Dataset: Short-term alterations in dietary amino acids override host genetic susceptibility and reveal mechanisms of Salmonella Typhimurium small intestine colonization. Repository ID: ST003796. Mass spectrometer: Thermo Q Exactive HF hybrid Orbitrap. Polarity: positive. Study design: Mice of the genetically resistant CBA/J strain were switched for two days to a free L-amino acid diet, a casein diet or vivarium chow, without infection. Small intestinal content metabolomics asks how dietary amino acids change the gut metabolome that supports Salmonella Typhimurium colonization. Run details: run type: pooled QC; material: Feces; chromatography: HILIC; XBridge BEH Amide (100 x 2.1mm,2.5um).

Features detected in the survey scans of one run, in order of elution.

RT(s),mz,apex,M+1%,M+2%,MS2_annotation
523,179.1286,1.5e7,21,-,
523,412.2191,3.0e6,17,-,C18H30N5O6+
525,175.1443,1.9e7,8,-,C8H19N2O2+
526,277.1031,2.9e7,10,1,.gamma.-Glutamyl-L-glutamic Acid; C10H16N2O7 [M+H]+
526,255.1452,7.5e6,11,-,
527,308.0910,3.1e6,10,12,
528,274.1873,7.5e6,11,-,
528,74.0964,3.3e6,-,-,
530,189.1599,2.0e7,9,-,C9H21N2O2+
531,388.2554,8.5e6,18,2,
531,374.2396,3.0e6,-,-,
531,360.1500,2.9e6,15,-,
532,275.1350,8.1e6,11,2,C10H19N4O5+
535,253.1296,5.6e6,12,-,
538,342.1395,3.2e6,13,-,
540,246.1813,6.6e6,12,-,C11H24N3O3+
540,220.0817,5.7e6,8,-,C8H14NO6+
540,488.7278,3.9e6,49,-,
540,263.0875,3.6e6,10,-,C9H15N2O7+
542,268.1027,1.3e7,10,2,C9H18NO8+
542,272.1717,8.5e6,11,-,C11H22N5O3+
542,250.0922,6.3e6,11,-,C9H16NO7+
542,292.1027,3.8e6,13,-,C11H18NO8+
543,310.1132,2.5e7,13,2,
543,184.0735,5.2e6,5,-,C5H15NO4P+
544,191.0664,3.9e6,5,-,
544,261.1194,3.2e6,-,-,C9H17N4O5+
544,375.2237,3.1e6,19,-,
546,227.1139,2.0e7,11,-,C9H15N4O3+
546,347.2288,5.9e6,16,-,
547,522.2030,1.2e7,22,5,
547,110.0712,8.8e6,6,-,C5H8N3+
547,418.2660,6.5e6,21,-,C18H36N5O6+
548,156.0769,6.4e7,7,-,
550,434.1868,6.8e6,17,4,C15H32NO13+
550,74.0965,2.9e6,-,-,
551,175.1190,3.1e8,6,-,
551,349.2305,1.3e7,11,-,C12H29N8O4+
551,176.1161,4.2e6,5,-,
551,130.0976,3.7e6,6,-,C5H12N3O+
552,74.0964,3.3e6,-,-,
555,156.0769,2.1e7,-,-,C6H9N3O2 [M+H]+
557,272.2023,4.0e6,26,-,
557,374.2397,3.0e6,15,-,
561,272.1717,1.3e7,11,1,C11H22N5O3+
563,147.1128,1.6e8,7,-,
563,130.0863,7.1e7,7,-,
563,84.0813,1.9e7,6,-,
563,257.1244,6.4e6,9,-,C10H17N4O4+
569,301.1870,3.3e6,14,-,C13H25N4O4+
569,133.0972,3.0e6,8,-,
570,213.0983,7.8e6,8,-,
570,285.1194,3.2e6,12,-,C11H17N4O5+
571,246.1562,2.4e7,9,-,C9H20N5O3+
571,227.1139,8.9e6,9,-,
571,221.0769,2.9e6,8,-,C7H13N2O6+
574,522.2031,9.7e7,21,5,
574,325.1129,6.9e6,12,2,
574,343.1235,6.7e6,14,3,
574,505.1763,5.4e6,20,6,
574,527.1583,3.7e6,20,4,
574,1026.3717,3.3e6,41,17,
575,296.0977,3.5e6,12,-,C10H18NO9+
578,434.2246,1.2e7,18,3,C17H32N5O8+
579,333.2132,3.6e6,14,-,
579,586.2893,2.8e6,69,-,
582,218.1501,1.3e7,9,-,
583,276.1667,1.1e7,10,-,C10H22N5O4+
585,304.1616,1.4e7,11,1,
585,284.1353,1.2e7,12,-,C11H18N5O4+
586,232.1405,1.8e7,9,-,C8H18N5O3+
586,243.1089,4.0e6,11,-,C9H15N4O4+
587,213.0983,4.4e6,8,-,
587,358.2083,3.6e6,10,3,
591,248.1605,5.8e6,10,-,C10H22N3O4+
595,276.1554,4.2e6,12,2,C11H22N3O5+
595,319.1612,3.1e6,12,3,C12H23N4O6+
597,204.1344,1.7e7,9,-,C8H18N3O3+
597,332.1928,2.8e6,13,8,C13H26N5O5+
598,318.1296,1.5e7,13,2,C12H20N3O7+
598,290.1459,4.4e6,-,-,
598,360.1499,4.2e6,16,-,
599,262.1398,3.7e6,9,-,
599,74.0964,3.1e6,-,-,
599,265.1758,2.8e6,12,-,C11H25N2O5+
601,337.1716,1.3e8,13,2,C12H25N4O7+
601,262.1510,6.0e6,8,-,
604,275.1713,4.8e6,13,-,
604,289.1619,3.6e6,9,11,
606,74.0964,3.1e6,-,-,
610,234.1449,8.3e6,9,-,C9H20N3O4+
612,261.1558,1.2e7,10,1,C10H21N4O4+
612,251.1602,4.7e6,11,-,C10H23N2O5+
613,309.1655,7.8e7,14,2,fructosyl-lysine; C12H24N2O7 [M+H]+
617,406.2184,5.2e6,18,3,C17H32N3O8+
623,110.0086,2.6e7,-,-,
624,153.0329,6.4e6,-,-,
625,466.2144,5.2e6,20,4,
627,110.0086,3.0e7,3,16,
627,111.0094,4.2e6,7,3,
